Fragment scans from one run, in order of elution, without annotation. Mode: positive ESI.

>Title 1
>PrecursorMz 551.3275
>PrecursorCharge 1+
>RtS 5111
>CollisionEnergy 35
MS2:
207.1399;130
221.1721;16
256.9231;10
323.3729;43
331.3831;21
357.2675;212
365.4036;26
373.2849;314
383.2560;1000
403.3668;28
404.3740;11
411.3293;43
453.3822;11
491.2979;12
519.5565;19
533.3147;38

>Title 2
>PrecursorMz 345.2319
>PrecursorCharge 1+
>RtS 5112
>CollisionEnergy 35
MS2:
173.0864;140
187.1743;288
195.1504;147
201.1452;152
207.1317;454
215.1783;82
221.1795;100
229.1516;100
235.1488;195
245.1920;385
246.2023;132
247.1882;198
273.2733;121
285.2484;1000
286.2570;196
299.2861;85
327.2494;449
328.2768;88

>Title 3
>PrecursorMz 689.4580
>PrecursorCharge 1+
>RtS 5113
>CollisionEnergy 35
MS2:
333.1577;35
339.1529;32
342.1667;61
345.3456;333
361.1420;66
495.3884;1000
513.4282;46
528.3735;93
595.6838;51
599.4539;60
604.8735;43
653.3972;75
662.2866;34
670.3272;167
671.2102;240
671.9346;88
673.6025;37
681.3558;49

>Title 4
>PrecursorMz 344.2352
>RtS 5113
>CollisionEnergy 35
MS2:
173.0829;138
186.0965;156
187.0458;286
194.1418;162
201.0894;150
206.0854;297
207.0503;124
244.1374;415
245.1517;293
246.1388;231
247.1381;104
272.2625;109
273.2946;143
284.2503;573
285.2198;1000
299.3072;117
326.3008;289
327.3009;312

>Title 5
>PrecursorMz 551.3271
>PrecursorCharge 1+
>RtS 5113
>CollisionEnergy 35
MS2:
207.1205;122
233.1927;14
245.1264;11
323.3130;69
331.3658;34
357.3427;216
365.4412;22
373.2059;385
383.2659;1000
403.4056;15
411.1949;77
453.4640;18
490.9167;17
491.5596;14
505.3505;23
519.3943;19
532.5187;20
533.4720;37

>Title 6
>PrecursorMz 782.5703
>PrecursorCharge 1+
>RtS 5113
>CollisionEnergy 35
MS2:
354.3647;225
401.1594;500
403.3014;1000
429.2283;225
471.3132;258
502.7033;288
520.4142;656
579.4391;941
581.7429;606
595.0916;545
609.6852;369
622.0865;209
721.3120;387
736.6373;225
737.8128;369
760.4277;367
764.8477;354
765.5254;781

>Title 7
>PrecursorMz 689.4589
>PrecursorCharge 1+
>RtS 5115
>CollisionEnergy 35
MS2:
250.2645;95
345.4241;526
425.2348;101
467.3840;239
494.4941;144
495.4497;1000
528.3740;89
544.6310;149
615.6317;88
616.4106;72
629.1863;151
651.6026;132
653.7846;105
657.5932;72
670.3981;146
671.3924;734
672.3968;88
678.4457;77

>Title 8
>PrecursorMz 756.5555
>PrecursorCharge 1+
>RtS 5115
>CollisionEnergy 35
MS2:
291.2269;107
412.2522;124
413.3004;1000
478.4476;105
496.3500;190
497.7866;129
500.6848;210
501.5683;208
560.5966;142
584.7085;195
585.5269;99
592.0609;94
712.0714;108
714.4869;137
721.5736;187
738.5014;208
739.3202;617
745.1606;141

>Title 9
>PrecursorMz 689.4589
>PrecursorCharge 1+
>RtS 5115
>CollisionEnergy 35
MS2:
346.3990;517
467.4701;381
470.4182;455
496.4128;1000
519.1538;480
529.4919;299
630.5381;573
640.0120;299
655.1982;792
656.1057;338
658.6866;743
659.4759;437
660.3927;337
662.1248;298
666.8493;469
671.7304;515
673.2996;500
681.0981;338

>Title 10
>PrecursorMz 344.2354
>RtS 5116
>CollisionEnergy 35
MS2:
173.0724;152
186.0472;198
187.0489;303
194.1634;146
201.0918;182
205.9766;370
207.1374;123
234.1690;152
243.2509;124
244.0955;419
245.1721;288
246.1708;248
273.2043;176
284.2644;697
285.2097;1000
325.3079;284
326.2818;337
327.3379;366

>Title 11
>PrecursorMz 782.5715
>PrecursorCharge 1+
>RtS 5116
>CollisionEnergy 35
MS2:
266.1657;277
322.9857;259
419.9714;230
438.2530;1000
444.2751;199
474.9797;199
504.4445;214
520.4003;668
522.1436;185
568.9523;230
610.8428;214
677.2391;186
711.6237;198
750.4442;199
752.3409;322
755.4325;229
764.2082;416
764.8199;223

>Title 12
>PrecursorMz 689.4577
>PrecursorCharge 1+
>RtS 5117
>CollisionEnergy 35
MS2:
345.2823;486
361.2189;166
365.3169;102
459.1483;167
476.6697;111
479.4036;196
483.5798;87
491.4490;130
495.3773;702
569.5561;166
587.4198;106
623.8849;105
628.3973;111
639.3126;129
646.7587;126
657.4589;94
666.3636;202
671.4077;1000

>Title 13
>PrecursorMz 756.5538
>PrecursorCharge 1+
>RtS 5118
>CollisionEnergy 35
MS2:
353.0825;106
413.4276;436
478.5510;87
479.4504;99
487.2655;152
496.6075;113
500.4753;518
503.3869;144
547.4174;129
581.3673;84
590.5561;99
623.4072;114
688.4789;106
697.4259;84
703.6257;98
711.5373;327
738.5355;286
739.4991;1000

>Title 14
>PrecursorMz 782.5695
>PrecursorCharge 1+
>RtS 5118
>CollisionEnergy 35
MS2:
428.9220;236
437.3078;203
438.2042;1000
453.3254;253
487.5895;201
520.3727;199
568.0723;235
584.0661;217
600.6655;288
611.2135;199
613.2767;469
679.6359;217
682.5804;257
707.7106;236
729.5347;199
746.5935;330
763.8847;593
764.5479;359

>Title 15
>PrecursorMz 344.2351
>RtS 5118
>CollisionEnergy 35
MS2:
173.0856;113
186.1030;143
187.1287;288
194.0996;105
201.0502;159
206.0699;344
207.0465;159
234.2006;118
244.1515;366
245.0892;327
246.1158;242
247.2112;151
273.2684;140
284.2373;562
285.2809;1000
325.2481;186
326.2386;328
327.3134;345

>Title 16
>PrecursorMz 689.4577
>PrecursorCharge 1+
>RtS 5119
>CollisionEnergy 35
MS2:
214.8990;313
262.8702;250
305.3118;367
361.3225;459
414.3286;250
467.3817;575
468.1939;383
475.1027;538
509.0756;459
518.0188;576
549.5974;307
560.4810;250
607.1517;326
630.1633;346
652.4830;500
671.9092;1000
672.5817;476
673.2842;328

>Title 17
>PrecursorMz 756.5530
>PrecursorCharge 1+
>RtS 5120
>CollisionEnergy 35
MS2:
395.2330;83
405.2532;81
413.3354;640
427.2628;169
478.3664;181
488.3786;93
495.5188;82
496.6898;204
500.4449;233
553.4185;99
582.2554;82
609.4979;146
627.4239;237
644.6819;100
699.5117;77
713.6058;191
738.6406;231
739.5156;1000

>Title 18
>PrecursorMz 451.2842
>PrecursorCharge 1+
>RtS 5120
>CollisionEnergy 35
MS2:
259.1505;83
283.2906;96
301.2510;125
309.3048;67
321.2599;67
339.3589;74
353.2968;108
366.3297;108
367.3227;81
379.2454;105
380.3365;195
381.3363;454
395.3358;1000
402.4760;98
407.4117;69
420.4178;160
423.4348;192
433.3190;647

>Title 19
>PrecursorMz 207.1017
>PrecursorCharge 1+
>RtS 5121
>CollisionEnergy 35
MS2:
146.9919;28
151.1180;57
165.1262;11
175.0513;152
176.0413;1000
177.0373;151
179.0442;89
189.1042;14
192.0195;207

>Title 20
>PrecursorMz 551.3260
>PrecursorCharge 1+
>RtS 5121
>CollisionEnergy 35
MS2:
188.9855;25
195.0375;29
207.0753;143
233.1629;21
323.3079;47
331.4000;60
357.3523;208
365.2692;37
373.2982;408
383.3046;1000
403.3942;37
404.3193;44
411.2635;36
433.3958;25
451.4135;68
519.4522;39
532.9048;56
533.6290;22

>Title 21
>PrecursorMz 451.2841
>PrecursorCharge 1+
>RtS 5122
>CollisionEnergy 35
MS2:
283.2246;105
301.1929;83
309.1946;71
321.3356;76
323.3163;77
339.1891;71
353.2281;80
366.2817;66
367.3828;69
380.2866;132
381.4091;444
395.2686;1000
402.3789;104
407.3204;110
419.4875;71
420.4311;124
423.3838;160
433.3022;655

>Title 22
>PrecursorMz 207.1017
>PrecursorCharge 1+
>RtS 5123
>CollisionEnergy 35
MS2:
147.1268;28
151.1421;62
175.1527;193
176.0320;1000
177.0514;159
179.0913;91
189.0768;12
191.9959;218

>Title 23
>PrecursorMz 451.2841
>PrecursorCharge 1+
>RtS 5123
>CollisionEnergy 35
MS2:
283.2612;167
309.3083;198
353.2795;168
354.3223;158
367.4073;220
380.3801;267
381.3123;766
382.3390;578
392.4260;178
393.3708;181
395.4584;755
396.4343;995
403.3485;179
420.3938;313
421.4360;202
424.4314;240
433.3501;523
434.4238;1000

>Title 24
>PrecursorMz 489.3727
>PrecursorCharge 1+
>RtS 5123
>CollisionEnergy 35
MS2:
205.2046;70
303.3513;100
317.1488;94
321.2473;65
329.3546;84
335.3102;135
345.3139;97
347.1973;136
361.4382;94
363.4276;111
373.6812;61
377.3073;102
391.2805;62
401.4923;84
433.4843;182
443.5439;74
461.2860;137
471.4832;1000

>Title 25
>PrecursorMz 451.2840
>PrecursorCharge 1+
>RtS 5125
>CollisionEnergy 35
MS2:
283.2304;152
309.2689;144
321.2826;101
323.2602;124
339.2808;117
353.3387;109
366.2947;99
379.2284;147
380.2521;300
381.2838;627
394.8497;291
395.4622;1000
402.3963;148
407.4207;110
419.1762;131
420.3036;204
423.3893;239
433.4134;884

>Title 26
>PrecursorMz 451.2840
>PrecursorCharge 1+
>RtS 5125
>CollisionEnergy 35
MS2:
283.1415;265
309.3071;181
353.2087;159
367.3393;186
379.4220;175
380.4599;249
381.2995;903
382.3942;474
392.3151;175
393.3217;177
395.3265;900
396.4051;1000
420.3881;267
421.3632;291
423.2157;247
424.4388;213
433.3376;748
434.3397;929

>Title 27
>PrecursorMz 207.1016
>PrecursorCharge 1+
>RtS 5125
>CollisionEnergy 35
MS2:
133.0903;10
147.1199;26
151.0963;58
175.0263;148
176.0526;1000
177.0564;142
178.9948;94
189.0446;13
192.0253;210

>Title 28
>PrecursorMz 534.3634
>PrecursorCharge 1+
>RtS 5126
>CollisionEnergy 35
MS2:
213.2437;44
305.1986;49
353.2830;52
398.4612;79
403.3446;102
410.4664;67
433.2754;89
434.4374;1000
436.3000;140
452.3386;200
460.4249;58
472.1711;125
492.2867;125
502.4879;46
503.4146;82
506.5329;94
516.3674;753
517.4173;92

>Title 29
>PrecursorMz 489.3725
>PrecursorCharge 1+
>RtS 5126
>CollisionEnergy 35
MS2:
263.1084;71
265.2580;62
307.2776;60
317.1404;68
329.2899;106
335.3073;59
345.1935;119
347.2527;289
361.3652;96
363.4309;152
401.3434;157
405.2357;117
417.3955;135
419.3907;319
433.4070;401
443.4399;126
461.4908;152
471.3940;1000

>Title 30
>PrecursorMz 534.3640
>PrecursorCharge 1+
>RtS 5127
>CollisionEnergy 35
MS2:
195.0345;57
381.4634;74
383.3604;71
394.3629;45
408.2470;64
410.4666;53
418.2058;50
433.3212;293
434.3414;1000
436.1992;112
451.3228;81
452.3667;135
474.3896;64
488.4473;50
502.2127;62
503.9761;48
515.3903;88
516.3713;192

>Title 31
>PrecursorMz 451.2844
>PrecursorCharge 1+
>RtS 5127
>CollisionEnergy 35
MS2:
283.1680;165
309.2327;157
325.2929;154
353.3893;149
367.2615;170
381.3360;799
382.3072;508
392.3716;151
395.3184;1000
396.3715;814
402.3795;185
419.1928;195
420.3401;264
421.3658;191
423.4128;227
424.4377;208
433.3451;731
434.4544;762

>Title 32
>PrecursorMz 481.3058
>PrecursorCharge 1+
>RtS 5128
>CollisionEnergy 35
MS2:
303.2892;14
339.4052;693
340.3048;14
363.3473;16
393.3117;28
419.1923;66
421.4369;14
463.2973;1000

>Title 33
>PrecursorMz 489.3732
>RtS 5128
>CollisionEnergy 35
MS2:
267.2440;66
291.2896;102
329.3129;90
335.3255;87
345.3326;96
347.4248;138
359.4150;46
363.4148;225
373.3750;104
390.7794;54
401.3845;139
415.5070;53
417.3916;77
433.5048;246
443.4455;115
453.4880;55
461.5453;153
471.4593;1000

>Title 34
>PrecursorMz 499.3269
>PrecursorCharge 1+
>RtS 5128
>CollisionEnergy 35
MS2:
217.0578;67
261.2359;64
263.2503;104
305.3300;81
321.2615;82
329.3910;98
337.3687;1000
347.4017;70
353.3381;177
371.2974;178
389.3551;102
399.2400;156
407.2857;75
416.9617;78
427.3798;79
445.5038;366
463.4004;444
481.2911;537

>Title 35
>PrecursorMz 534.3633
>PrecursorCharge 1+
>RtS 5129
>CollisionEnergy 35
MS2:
297.2006;42
336.1024;42
350.2509;56
355.2937;44
381.2560;42
403.4239;83
408.4606;68
433.3483;175
434.4346;1000
436.0859;44
445.9811;51
452.4489;44
474.2484;49
485.5023;45
503.2755;88
506.4162;48
515.4590;51
516.4975;182

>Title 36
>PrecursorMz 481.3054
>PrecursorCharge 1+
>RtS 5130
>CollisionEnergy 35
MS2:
289.2922;11
303.2946;27
309.2661;13
339.3760;797
415.3259;15
419.2336;80
435.3352;29
439.8716;10
461.9735;29
463.2716;1000

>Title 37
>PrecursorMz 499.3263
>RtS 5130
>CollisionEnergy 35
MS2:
201.1254;47
213.1656;44
245.2036;88
261.1382;58
263.3240;137
337.3362;1000
353.3539;140
365.2517;55
367.2163;66
371.3976;197
389.2103;73
407.2182;86
409.2647;58
427.5074;49
445.4321;334
463.4533;233
480.5867;50
481.4125;427

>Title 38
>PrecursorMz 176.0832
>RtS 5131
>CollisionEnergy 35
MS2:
133.0870;11
145.0379;19
146.0004;10
160.9989;1000

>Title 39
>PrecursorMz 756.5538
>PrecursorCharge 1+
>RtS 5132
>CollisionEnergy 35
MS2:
255.0923;247
368.3401;250
388.3101;319
449.4377;195
478.2531;788
496.4650;648
500.5831;1000
572.3463;353
573.5706;212
597.9562;264
614.5986;195
626.4422;232
651.8470;264
669.6812;334
686.8082;354
695.6393;247
701.8995;229
738.8632;408

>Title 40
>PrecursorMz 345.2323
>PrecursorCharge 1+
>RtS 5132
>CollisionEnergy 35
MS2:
173.0100;115
187.0532;272
195.1171;99
201.1596;135
207.0465;384
221.1000;115
229.1250;101
231.1847;85
235.2010;211
245.1161;329
246.1622;119
247.1208;252
261.2267;85
273.2084;138
285.2164;1000
299.3513;76
309.2077;116
327.2485;531

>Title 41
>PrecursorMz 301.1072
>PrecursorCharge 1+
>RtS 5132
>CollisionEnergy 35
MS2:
233.0271;1000

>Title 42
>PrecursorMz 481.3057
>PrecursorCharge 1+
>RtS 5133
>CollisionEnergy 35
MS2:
339.3793;723
368.7517;11
382.2834;19
419.1628;49
426.2751;10
435.1627;26
452.3107;17
453.1610;20
463.2204;1000
472.4729;16

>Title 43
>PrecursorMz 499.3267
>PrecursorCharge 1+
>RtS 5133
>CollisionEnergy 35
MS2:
245.2728;150
261.2371;75
263.3047;91
269.2883;53
305.2308;61
329.3506;84
335.3098;49
337.2828;1000
343.2992;57
347.4124;60
353.3195;167
371.3339;207
379.3688;59
389.3607;88
427.3987;97
445.4380;424
463.5139;317
481.4097;531

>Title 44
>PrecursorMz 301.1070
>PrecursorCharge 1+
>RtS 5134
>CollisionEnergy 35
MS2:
233.0085;1000

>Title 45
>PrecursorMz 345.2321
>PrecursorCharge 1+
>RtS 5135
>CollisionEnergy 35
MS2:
173.0546;111
187.0266;309
195.1017;103
201.1263;147
207.0326;348
221.1573;109
229.1233;110
235.2196;222
245.0717;347
246.1026;122
247.1315;261
261.2239;84
273.1730;167
285.2370;1000
299.2814;86
309.2786;105
326.3124;82
327.2538;550

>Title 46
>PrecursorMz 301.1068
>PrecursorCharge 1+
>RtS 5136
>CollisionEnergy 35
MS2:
233.0137;1000

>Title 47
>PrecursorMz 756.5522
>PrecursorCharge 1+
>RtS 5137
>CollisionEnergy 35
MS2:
306.0826;190
352.2534;224
386.9385;401
388.1697;300
454.8280;199
456.0283;1000
478.3396;309
491.4808;232
500.3190;243
504.2358;166
590.7241;192
625.5256;188
686.9625;215
696.2678;366
710.3774;177
737.4661;417
738.5754;487
747.0669;181

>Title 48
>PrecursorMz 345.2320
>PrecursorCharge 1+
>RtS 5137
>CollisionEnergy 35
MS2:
173.0986;124
187.0673;292
195.1114;106
201.0638;151
207.0198;404
221.1546;92
229.1547;113
231.1046;70
235.1206;197
245.1600;363
246.1745;117
247.1642;266
261.2386;103
273.2893;144
285.2222;1000
299.2299;78
326.3698;97
327.2280;614

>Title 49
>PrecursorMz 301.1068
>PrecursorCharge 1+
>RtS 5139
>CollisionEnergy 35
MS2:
233.0264;504
234.0592;1000

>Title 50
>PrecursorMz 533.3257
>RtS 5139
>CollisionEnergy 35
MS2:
231.0202;23
304.2807;18
331.2941;30
343.3498;62
349.0811;20
353.2930;18
367.3294;61
369.3611;25
391.4167;25
401.8304;32
402.4474;60
407.2858;21
433.3582;1000
466.3483;22
487.4979;18
503.4370;28
514.7213;47
515.5689;37

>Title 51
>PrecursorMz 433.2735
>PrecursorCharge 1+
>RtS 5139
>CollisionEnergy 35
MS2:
271.1318;92
293.1499;73
294.1955;57
295.2717;78
303.2098;93
304.2638;150
307.2344;198
309.1887;77
321.2909;112
335.2940;695
349.3115;103
391.2753;98
392.4148;146
401.4940;400
402.3565;1000
405.3619;66
415.3640;79
418.3773;225

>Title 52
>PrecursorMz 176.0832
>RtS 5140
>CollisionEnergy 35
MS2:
145.0663;19
160.9431;1000

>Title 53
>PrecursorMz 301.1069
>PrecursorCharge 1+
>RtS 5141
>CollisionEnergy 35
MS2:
233.0841;514
234.0550;1000
287.1143;11

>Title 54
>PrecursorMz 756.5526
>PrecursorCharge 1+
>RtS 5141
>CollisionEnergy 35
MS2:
231.1545;98
247.1286;79
345.1689;95
357.1746;242
387.2354;98
388.2590;283
389.1185;596
426.2041;211
455.9088;108
457.0721;1000
473.8822;89
496.4706;79
500.5272;345
595.6188;79
687.9799;402
710.1966;132
738.6860;197
739.3835;198

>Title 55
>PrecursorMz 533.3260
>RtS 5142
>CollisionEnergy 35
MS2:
257.1844;20
271.2972;26
312.2836;25
331.1793;15
345.3115;14
349.3124;14
358.8235;31
367.2014;21
369.3314;22
371.2474;70
392.3620;23
401.2299;58
402.4080;61
403.3599;22
433.3327;1000
435.4617;20
503.2311;28
515.3327;119

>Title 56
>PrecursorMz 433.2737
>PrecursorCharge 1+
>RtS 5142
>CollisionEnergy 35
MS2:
269.2338;66
271.1441;136
283.0118;62
293.1848;72
295.1625;75
304.2679;151
307.1948;169
309.2634;74
321.1847;151
335.1922;794
349.3350;99
391.2461;97
392.3102;159
401.3371;331
402.4105;1000
405.3954;105
415.2294;108
418.3534;224

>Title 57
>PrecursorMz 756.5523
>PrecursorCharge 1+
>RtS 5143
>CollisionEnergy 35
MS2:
345.1180;46
357.1325;281
381.3411;57
387.4582;70
388.9351;702
426.1525;171
455.4760;60
456.3607;162
457.0840;1000
474.3904;70
478.4199;79
496.1226;126
497.4907;64
573.5035;53
687.5339;55
689.0833;62
738.8190;104
739.7726;53

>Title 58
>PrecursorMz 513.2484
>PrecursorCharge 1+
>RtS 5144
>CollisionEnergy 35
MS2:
274.8923;105
289.1349;105
307.3276;98
335.2673;475
363.3158;98
383.4207;189
397.3869;203
413.3117;607
425.3893;165
447.7833;181
449.3677;157
455.2505;210
467.2698;833
477.4207;152
479.2816;113
480.3955;466
481.1423;107
495.3594;1000

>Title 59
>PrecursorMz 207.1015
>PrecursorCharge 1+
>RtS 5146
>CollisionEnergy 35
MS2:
147.0446;28
151.0468;56
175.0693;161
176.0376;1000
177.0296;152
179.0223;87
192.0061;204

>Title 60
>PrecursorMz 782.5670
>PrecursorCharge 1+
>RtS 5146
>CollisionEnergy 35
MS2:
384.2302;337
452.3519;288
466.2117;311
482.4783;334
505.2413;361
609.5333;360
611.8114;381
631.7296;543
634.6242;334
706.2330;348
719.7694;1000
735.6120;288
736.5243;663
738.1811;338
746.4939;833
750.9446;334
763.8435;923
764.6787;674

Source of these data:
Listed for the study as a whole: Petroselinum crispum, blank sample
Acquired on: LTQ-FT (Thermo Fisher Scientific)
Run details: tissue: root; organism: Petroselinum crispum; cultivar: Paramount
Dataset: LC-MS analysis of parsley
